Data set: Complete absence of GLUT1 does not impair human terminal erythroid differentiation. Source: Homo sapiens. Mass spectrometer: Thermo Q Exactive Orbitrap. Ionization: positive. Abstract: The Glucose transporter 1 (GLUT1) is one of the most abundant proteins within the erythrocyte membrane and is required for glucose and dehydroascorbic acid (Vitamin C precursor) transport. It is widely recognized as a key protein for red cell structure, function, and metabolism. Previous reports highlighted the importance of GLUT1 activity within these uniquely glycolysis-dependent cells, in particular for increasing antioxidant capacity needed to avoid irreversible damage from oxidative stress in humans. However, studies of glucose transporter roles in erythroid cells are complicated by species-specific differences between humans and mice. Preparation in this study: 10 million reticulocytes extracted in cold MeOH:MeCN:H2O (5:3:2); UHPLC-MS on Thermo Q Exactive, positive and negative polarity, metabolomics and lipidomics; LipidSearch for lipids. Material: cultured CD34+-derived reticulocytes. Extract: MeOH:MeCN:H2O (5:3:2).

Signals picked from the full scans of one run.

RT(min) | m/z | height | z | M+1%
2.01 | 191.1639 | 4.0e5 | - | -
2.01 | 327.3364 | 3.9e5 | 1 | 22
2.01 | 386.3258 | 3.5e5 | 1 | 20
2.01 | 400.2217 | 3.5e5 | 1 | 19
2.01 | 207.0320 | 3.3e5 | - | -
2.01 | 223.0633 | 1.3e7 | 1 | 2
2.01 | 424.3413 | 1.7e6 | 1 | 28
2.01 | 224.0626 | 1.6e6 | 1 | 8
2.01 | 248.0585 | 4.0e5 | - | -
2.02 | 330.3361 | 4.2e5 | 1 | 22
2.02 | 279.0929 | 3.9e5 | 1 | 21
2.03 | 353.2292 | 1.1e6 | 1 | 19
2.03 | 281.2947 | 9.2e5 | 1 | 20
2.03 | 277.1794 | 3.8e5 | 1 | 19
2.03 | 331.2473 | 3.3e5 | 1 | 17
2.03 | 341.1953 | 4.8e6 | 1 | 20
2.03 | 419.2396 | 3.5e6 | 1 | 24
2.03 | 285.1327 | 3.3e6 | 1 | 15
2.03 | 267.1222 | 2.6e6 | 1 | 15
2.03 | 414.2843 | 2.5e6 | 1 | 24
2.03 | 397.2579 | 1.9e6 | 1 | 27
2.03 | 323.1847 | 7.8e5 | 1 | 18
2.04 | 400.3416 | 6.8e6 | - | -
2.04 | 760.5838 | 1.1e6 | 1 | 46
2.04 | 225.1482 | 9.2e5 | 1 | 15
2.04 | 85.0403 | 5.6e5 | - | -
2.04 | 140.0817 | 4.9e5 | - | -
2.04 | 259.1689 | 3.3e5 | 1 | 18
2.05 | 401.3416 | 3.2e6 | 1 | 26
2.05 | 332.3306 | 2.3e6 | 1 | 24
2.05 | 311.1848 | 2.0e6 | 1 | 19
2.05 | 333.1667 | 6.1e5 | 1 | 20
2.05 | 402.3572 | 5.4e5 | 1 | 28
2.05 | 426.3570 | 1.8e6 | 1 | 27
2.05 | 256.2995 | 4.9e5 | 1 | 17
2.06 | 158.1538 | 1.7e6 | 1 | 9
2.07 | 211.1691 | 8.1e5 | 1 | 13
2.07 | 415.2108 | 5.9e5 | 1 | 28
2.07 | 437.1929 | 5.0e5 | 1 | 27
2.07 | 355.0694 | 4.3e5 | 1 | 26
2.08 | 326.3776 | 4.8e6 | 1 | 23
2.08 | 270.3151 | 6.6e5 | 1 | 18
2.08 | 414.3571 | 4.3e5 | 1 | 25
2.08 | 284.3308 | 3.3e5 | 1 | 19
2.10 | 358.3675 | 4.8e5 | 1 | 24
2.11 | 107.0496 | 6.8e5 | - | -
2.11 | 431.3240 | 3.6e5 | 1 | 26
2.11 | 309.3260 | 3.5e5 | 1 | 21
2.11 | 810.5992 | 3.2e5 | 1 | 48
2.12 | 782.5659 | 1.2e6 | 1 | 48
2.12 | 808.5812 | 3.8e5 | 1 | 47
2.12 | 832.5817 | 3.4e5 | 1 | 52
2.12 | 323.1590 | 3.2e5 | 1 | 20
2.12 | 428.3729 | 2.2e6 | 1 | 28
2.13 | 297.0820 | 2.7e6 | - | -
2.13 | 223.0634 | 2.4e6 | 1 | 3
2.13 | 281.0507 | 6.2e5 | - | -
2.13 | 298.0812 | 5.2e5 | - | -
2.13 | 299.0786 | 3.7e5 | - | -
2.14 | 420.3313 | 4.7e5 | 1 | 24
2.14 | 376.3052 | 3.7e5 | 1 | 21
2.22 | 459.3551 | 7.1e5 | 1 | 29
2.22 | 243.1355 | 4.7e5 | 1 | 14
2.22 | 437.3733 | 4.1e5 | 1 | 30
2.22 | 395.3628 | 5.5e5 | 1 | 26
2.22 | 267.1716 | 3.8e5 | 1 | 13
2.23 | 448.3626 | 5.6e5 | 1 | 28
2.23 | 404.3365 | 4.6e5 | 1 | 26
2.24 | 371.1007 | 3.5e6 | 1 | 29
2.24 | 389.1111 | 3.4e6 | 1 | 30
2.24 | 297.0820 | 3.3e6 | - | -
2.24 | 223.0634 | 2.8e6 | 1 | 3
2.24 | 411.0931 | 1.9e6 | 1 | 30
2.24 | 149.0448 | 1.4e6 | 1 | 4
2.24 | 190.0712 | 8.8e5 | 1 | 6
2.24 | 298.0812 | 6.1e5 | - | -
2.24 | 281.0506 | 5.3e5 | - | -
2.24 | 167.0553 | 5.0e5 | - | -
2.24 | 299.0786 | 4.3e5 | 1 | 15
2.24 | 224.0630 | 3.8e5 | - | -
2.24 | 355.0693 | 3.3e5 | 1 | 26
2.26 | 85.0767 | 5.3e5 | 1 | 4
2.27 | 85.0403 | 8.7e5 | 1 | 4
2.27 | 81.0454 | 6.7e5 | - | -
2.27 | 100.0636 | 4.5e5 | 1 | 4
2.27 | 99.0558 | 4.0e5 | 1 | 5
2.29 | 301.1405 | 7.2e5 | 1 | 18
2.29 | 149.0232 | 5.8e5 | 1 | 9
2.31 | 338.3411 | 8.3e5 | 1 | 23
2.31 | 124.0870 | 8.1e5 | - | -
2.37 | 637.4927 | 3.7e5 | 1 | 40
2.41 | 463.1298 | 5.0e6 | 1 | 40
2.41 | 485.1118 | 2.6e6 | 1 | 40
2.41 | 223.0634 | 2.5e6 | 1 | 3
2.41 | 297.0820 | 2.4e6 | - | -
2.41 | 480.1564 | 2.2e6 | 1 | 38
2.41 | 371.1007 | 2.1e6 | 1 | 26
2.41 | 445.1193 | 1.7e6 | 1 | 40
2.41 | 149.0448 | 9.7e5 | 1 | 4
2.41 | 508.1878 | 9.1e5 | 1 | 38
2.41 | 190.0712 | 7.5e5 | 1 | 7
2.41 | 281.0506 | 5.7e5 | 1 | 16
2.41 | 501.0856 | 5.4e5 | 1 | 35
2.41 | 298.0810 | 4.7e5 | - | -
2.41 | 167.0553 | 4.0e5 | 1 | 4
2.41 | 224.0631 | 3.6e5 | - | -
2.46 | 679.4166 | 1.3e6 | 1 | 43
2.46 | 674.4613 | 1.2e6 | 1 | 43
2.49 | 146.9802 | 5.6e5 | - | -
2.49 | 144.9820 | 1.2e6 | - | -
2.49 | 398.2319 | 4.6e5 | 1 | 25
2.50 | 524.3704 | 1.1e6 | 1 | 29
2.50 | 546.3522 | 4.9e5 | 1 | 27
2.50 | 468.3887 | 3.3e5 | 1 | 27
2.51 | 424.3624 | 3.5e5 | 1 | 24
2.52 | 380.3364 | 3.2e5 | 1 | 22
2.57 | 610.1832 | 3.8e5 | 1 | 56
2.60 | 282.1359 | 3.5e5 | 2 | 39
2.65 | 83.0611 | 3.5e5 | - | -
2.66 | 438.3782 | 3.4e5 | 1 | 26
2.68 | 554.1750 | 2.7e6 | 1 | 51
2.68 | 371.1006 | 2.1e6 | 1 | 29
2.68 | 559.1303 | 8.5e5 | 1 | 50
2.68 | 582.2061 | 6.3e5 | 1 | 52
2.68 | 223.0633 | 4.3e5 | - | -
2.68 | 394.3521 | 3.7e5 | 1 | 23
2.68 | 537.1485 | 3.3e5 | 1 | 47
2.74 | 85.0403 | 4.4e5 | 1 | 4
2.74 | 81.0454 | 3.3e5 | - | -
2.89 | 146.9802 | 6.4e5 | - | -
2.90 | 110.0203 | 3.5e5 | - | -
2.94 | 740.5209 | 3.7e5 | 1 | 44
3.03 | 479.2612 | 6.9e5 | 1 | 32
3.06 | 536.1645 | 2.4e6 | 1 | 51
3.06 | 85.0403 | 4.1e5 | 1 | 3
3.06 | 81.0454 | 3.3e5 | 1 | 4
3.10 | 628.1935 | 6.5e5 | 1 | 56
3.12 | 782.5653 | 6.5e5 | 1 | 45
3.12 | 369.3510 | 4.3e5 | 1 | 29
3.31 | 85.0402 | 1.2e6 | 1 | 3
3.31 | 81.0454 | 8.9e5 | 1 | 5
3.31 | 100.0635 | 5.2e5 | 1 | 4
3.31 | 99.0557 | 4.5e5 | 1 | 4
3.32 | 83.0610 | 4.3e5 | 1 | 5
3.33 | 85.0766 | 4.2e5 | - | -
3.33 | 124.0870 | 1.0e6 | - | -
3.48 | 85.0767 | 4.2e5 | 1 | 4
3.59 | 413.2655 | 1.1e6 | 1 | 27
3.59 | 391.2836 | 9.3e5 | 1 | 27
3.59 | 436.3415 | 4.5e5 | 1 | 28
3.59 | 149.0232 | 4.2e5 | 1 | 8
3.63 | 85.0403 | 7.5e5 | - | -
3.69 | 367.3353 | 1.0e6 | 1 | 29
3.72 | 939.5934 | 5.6e5 | 1 | 62
3.73 | 144.9819 | 4.8e6 | 1 | 5
3.73 | 247.1661 | 2.7e6 | 1 | 12
3.73 | 124.0870 | 1.6e6 | 1 | 6
3.73 | 102.1281 | 4.4e5 | 1 | 6
3.74 | 226.9510 | 1.6e6 | 1 | 3
3.74 | 90.9772 | 1.1e6 | 1 | 1
3.74 | 145.1698 | 7.6e5 | 1 | 9
3.74 | 158.9639 | 6.9e5 | - | -
3.74 | 100.1125 | 6.8e5 | - | -
3.74 | 216.9224 | 5.2e5 | 1 | 2
3.74 | 370.2456 | 4.1e5 | - | -
3.74 | 241.2032 | 3.9e5 | - | -
3.74 | 165.1133 | 3.9e5 | 1 | 7
3.74 | 80.9485 | 3.5e5 | - | -
3.74 | 69.0456 | 3.3e5 | 1 | 3
3.75 | 230.1397 | 1.1e6 | 1 | 12
3.76 | 207.0173 | 4.5e6 | 1 | 8
3.76 | 181.0142 | 2.3e6 | 1 | 6
3.76 | 223.9880 | 1.4e6 | - | -
3.76 | 151.0352 | 7.0e5 | 1 | 12
3.76 | 123.0405 | 7.0e5 | 1 | 12
3.76 | 82.5377 | 5.7e5 | - | -
3.76 | 95.0444 | 4.9e5 | - | -
3.76 | 332.9166 | 4.0e5 | - | -
3.76 | 132.0407 | 3.6e5 | - | -
3.76 | 334.9110 | 3.5e5 | - | -
3.76 | 293.8845 | 3.3e5 | - | -
3.76 | 291.8900 | 3.2e5 | - | -
3.77 | 111.0204 | 5.6e7 | - | -
3.77 | 139.9876 | 2.5e7 | 1 | 4
3.77 | 112.0182 | 2.3e7 | - | -
3.77 | 184.9853 | 6.9e6 | 1 | 6
3.77 | 111.5221 | 4.9e6 | - | -
3.77 | 165.9908 | 4.5e6 | 1 | 5
3.77 | 131.5335 | 3.3e6 | - | -
3.77 | 94.0456 | 3.2e6 | - | -
3.77 | 113.0170 | 3.1e6 | - | -
3.77 | 111.5193 | 2.5e6 | - | -
3.77 | 98.9618 | 2.2e6 | - | -
3.77 | 109.5219 | 1.8e6 | - | -
3.77 | 73.5326 | 1.3e6 | - | -
3.77 | 143.9808 | 1.3e6 | - | -
3.77 | 132.5312 | 1.3e6 | - | -
3.77 | 140.9955 | 1.3e6 | - | -
3.77 | 100.9572 | 8.1e5 | - | -
3.77 | 112.5183 | 7.6e5 | - | -
3.77 | 289.8886 | 6.6e5 | - | -
3.77 | 226.0118 | 5.8e5 | - | -
3.77 | 167.0126 | 5.7e5 | - | -
3.77 | 330.9151 | 5.4e5 | - | -
3.77 | 142.9910 | 5.0e5 | - | -
3.77 | 188.9783 | 4.2e5 | - | -
3.77 | 94.5460 | 4.1e5 | - | -
3.77 | 181.9880 | 4.1e5 | - | -
3.77 | 140.9854 | 4.1e5 | - | -
3.77 | 132.0352 | 3.9e5 | - | -
3.77 | 185.9831 | 3.5e5 | - | -
3.77 | 113.5186 | 3.3e5 | - | -
3.77 | 102.0342 | 4.0e6 | - | -
3.77 | 81.5212 | 3.2e6 | - | -
3.77 | 143.9589 | 2.0e6 | 1 | 3
3.77 | 124.9645 | 1.5e6 | - | -
3.77 | 126.9675 | 1.5e6 | - | -
3.77 | 125.9863 | 1.1e6 | - | -
3.77 | 114.0168 | 8.4e5 | - | -
3.77 | 125.9723 | 6.7e5 | - | -
3.77 | 126.9599 | 6.1e5 | - | -
3.77 | 128.9630 | 6.0e5 | - | -
3.77 | 70.9922 | 5.3e5 | - | -
3.77 | 142.9835 | 3.7e5 | - | -
3.77 | 145.9804 | 3.4e5 | - | -
3.77 | 92.0054 | 3.2e5 | - | -
3.78 | 90.5075 | 1.8e7 | - | -
3.78 | 91.5052 | 6.6e6 | - | -
3.78 | 99.5126 | 6.0e6 | - | -
3.78 | 100.5104 | 2.4e6 | - | -
3.78 | 69.9945 | 1.1e6 | - | -
3.78 | 91.0092 | 1.1e6 | - | -
3.78 | 91.0064 | 6.7e5 | - | -
3.78 | 78.9997 | 6.0e5 | - | -
3.78 | 138.9799 | 5.2e5 | - | -
3.78 | 92.0069 | 4.6e5 | - | -
3.78 | 176.9524 | 4.4e5 | - | -
3.78 | 100.0143 | 3.9e5 | - | -
3.79 | 149.9878 | 2.3e6 | 1 | 5
3.79 | 112.5199 | 1.7e6 | - | -
3.79 | 92.5040 | 1.3e6 | - | -
3.79 | 130.5216 | 1.2e6 | - | -
3.79 | 110.0089 | 5.0e5 | - | -
3.79 | 125.9642 | 4.2e5 | - | -
3.79 | 108.0231 | 9.5e5 | - | -
3.79 | 195.9932 | 7.2e5 | - | -
3.79 | 116.5243 | 4.4e5 | - | -
3.79 | 102.5359 | 3.7e5 | - | -
3.80 | 156.9905 | 2.7e6 | - | -
3.80 | 205.0168 | 2.2e6 | 1 | 7
3.80 | 122.9641 | 2.1e6 | - | -
3.80 | 140.9510 | 1.9e6 | - | -
3.80 | 174.9566 | 1.2e6 | - | -
3.80 | 124.9564 | 4.9e5 | - | -
3.80 | 163.9903 | 5.6e6 | 1 | 5
3.80 | 115.9643 | 4.0e6 | - | -
3.80 | 496.3386 | 1.8e6 | 1 | 25
3.80 | 117.9597 | 1.5e6 | - | -
3.80 | 158.9859 | 1.1e6 | - | -
3.80 | 182.9617 | 8.0e5 | - | -
3.80 | 116.9721 | 6.9e5 | - | -
3.80 | 380.2553 | 6.8e5 | 1 | 19
3.80 | 133.9301 | 5.3e5 | - | -
3.80 | 297.1460 | 5.3e5 | 2 | 34
3.80 | 178.9904 | 5.0e5 | - | -
3.80 | 161.9950 | 3.3e5 | - | -
3.81 | 296.1458 | 1.1e6 | 2 | 41
3.81 | 200.9954 | 5.3e5 | - | -
3.82 | 110.5220 | 3.6e6 | - | -
3.83 | 110.5220 | 5.1e6 | - | -
3.83 | 83.0610 | 1.9e6 | 1 | 7
3.83 | 201.9754 | 4.7e5 | - | -
3.83 | 284.9098 | 3.3e5 | - | -
3.86 | 199.9750 | 5.3e5 | - | -
3.87 | 282.9098 | 2.2e6 | 1 | 14
3.87 | 241.8833 | 2.1e6 | - | -
3.87 | 165.9827 | 5.6e5 | - | -
3.87 | 170.9608 | 3.4e5 | - | -
3.88 | 172.9561 | 5.2e6 | 1 | 4
3.88 | 143.9588 | 8.0e5 | - | -
3.88 | 196.0165 | 7.0e5 | - | -
3.88 | 169.9771 | 6.1e5 | - | -
3.88 | 213.9825 | 5.4e5 | - | -
3.88 | 133.9267 | 9.7e5 | - | -
3.89 | 122.9641 | 1.0e6 | - | -
3.90 | 131.9297 | 3.0e6 | 1 | 3
3.90 | 174.9532 | 1.6e6 | - | -
3.90 | 112.9670 | 5.5e5 | - | -
3.91 | 110.5220 | 7.9e6 | - | -
3.91 | 122.9641 | 1.1e6 | - | -
3.91 | 87.0047 | 1.2e6 | - | -
3.92 | 138.9951 | 7.1e6 | 1 | 4
3.92 | 137.9873 | 2.1e6 | - | -
3.92 | 180.9895 | 1.4e6 | - | -
3.92 | 69.9945 | 4.9e5 | - | -
3.92 | 154.9900 | 4.5e7 | 1 | 4
3.92 | 182.9849 | 2.3e7 | 1 | 5
3.92 | 88.5097 | 6.0e6 | - | -
3.92 | 152.9947 | 2.7e6 | - | -
3.92 | 110.5188 | 1.3e6 | - | -
3.92 | 155.9904 | 9.5e5 | 1 | 14
3.92 | 111.9846 | 5.4e5 | - | -
3.92 | 136.9998 | 3.6e5 | - | -
3.93 | 110.0202 | 1.1e8 | - | -
3.93 | 110.5220 | 8.2e6 | - | -
3.93 | 109.0227 | 7.1e6 | - | -
3.93 | 90.0089 | 6.6e6 | - | -
3.93 | 109.5243 | 5.9e5 | - | -
3.93 | 326.9194 | 4.3e5 | - | -
3.93 | 90.0058 | 1.1e6 | - | -
3.93 | 277.8595 | 1.0e6 | 1 | 7
3.93 | 318.8860 | 9.1e5 | - | -
3.93 | 259.8936 | 4.0e5 | - | -
3.93 | 244.8666 | 3.9e5 | - | -
3.93 | 91.0091 | 3.9e5 | - | -
3.93 | 320.8830 | 3.3e5 | - | -
3.94 | 77.0018 | 5.5e5 | - | -
3.94 | 89.0113 | 4.9e5 | - | -
3.94 | 140.0816 | 1.4e6 | 1 | 6
3.94 | 82.9972 | 1.3e6 | - | -
3.95 | 287.8882 | 8.3e6 | 1 | 7
3.95 | 328.9146 | 3.0e6 | 1 | 10
3.95 | 90.0075 | 2.3e6 | - | -
3.95 | 114.9672 | 1.9e6 | - | -
3.95 | 81.5212 | 9.1e5 | - | -
3.95 | 122.9641 | 7.3e5 | - | -
3.95 | 99.0126 | 5.0e5 | - | -
3.95 | 359.8179 | 4.4e5 | - | -
3.96 | 89.5071 | 9.4e7 | - | -
3.96 | 98.5124 | 2.5e7 | - | -
3.96 | 68.9943 | 8.7e6 | - | -
3.96 | 97.9692 | 3.8e6 | 1 | 3
3.96 | 97.5148 | 1.8e6 | - | -
3.96 | 142.9618 | 9.2e5 | 1 | 15
3.96 | 318.7914 | 7.0e5 | - | -
3.96 | 78.9996 | 4.7e5 | - | -
3.96 | 67.9966 | 6.0e5 | - | -
3.96 | 69.4960 | 4.0e5 | - | -
3.97 | 72.9379 | 2.2e6 | - | -
3.98 | 246.8618 | 2.6e6 | - | -
3.98 | 264.8723 | 6.3e5 | - | -
3.98 | 91.0092 | 5.2e5 | - | -
3.99 | 113.9638 | 8.5e7 | 1 | 3
3.99 | 111.9686 | 5.0e6 | - | -
3.99 | 131.9742 | 2.6e6 | 1 | 3
3.99 | 144.9820 | 2.3e6 | - | -
3.99 | 99.0141 | 1.6e6 | - | -
3.99 | 128.9508 | 1.6e6 | - | -
3.99 | 117.9597 | 1.5e6 | - | -
3.99 | 285.8929 | 1.1e6 | - | -
3.99 | 146.9801 | 1.0e6 | - | -
3.99 | 108.9617 | 6.8e5 | - | -
3.99 | 114.9611 | 3.9e5 | - | -
3.99 | 114.9716 | 3.6e5 | - | -
3.99 | 103.9560 | 3.4e5 | - | -
3.99 | 139.9631 | 1.8e6 | - | -
3.99 | 96.9614 | 7.8e5 | - | -
3.99 | 108.0231 | 5.3e5 | - | -
3.99 | 87.5101 | 3.4e5 | - | -
4.00 | 113.0169 | 5.7e5 | - | -
4.00 | 69.9944 | 4.6e5 | - | -
4.00 | 141.9584 | 2.7e7 | 1 | 2
4.00 | 159.9689 | 2.2e6 | - | -
4.00 | 89.0089 | 1.3e6 | - | -
4.00 | 155.9740 | 6.5e5 | - | -
4.00 | 100.9324 | 4.7e5 | - | -
4.01 | 116.9721 | 9.3e5 | - | -
4.01 | 154.9667 | 7.9e5 | - | -
4.01 | 96.5151 | 4.2e5 | - | -
4.01 | 77.9994 | 6.8e6 | - | -
4.01 | 98.0141 | 3.9e5 | - | -
4.02 | 140.9615 | 5.1e5 | - | -
4.02 | 78.9996 | 4.6e5 | - | -
4.02 | 167.9983 | 4.9e5 | - | -
4.03 | 126.9720 | 2.0e6 | - | -
4.03 | 112.9670 | 9.6e5 | - | -
4.03 | 149.9402 | 4.0e5 | - | -
4.03 | 121.9662 | 3.3e5 | - | -
4.03 | 87.0047 | 2.2e6 | - | -
4.05 | 125.9642 | 6.1e5 | - | -
4.05 | 114.9717 | 3.5e5 | - | -
4.07 | 113.9638 | 4.2e7 | - | -
4.10 | 110.5219 | 2.0e6 | - | -
4.10 | 143.9589 | 5.3e5 | - | -
4.12 | 199.9875 | 3.6e5 | - | -
4.14 | 87.0811 | 4.0e5 | - | -
4.17 | 130.9664 | 8.5e5 | 1 | 3
4.17 | 186.9560 | 6.1e5 | - | -
4.19 | 158.9612 | 2.5e6 | 1 | 3
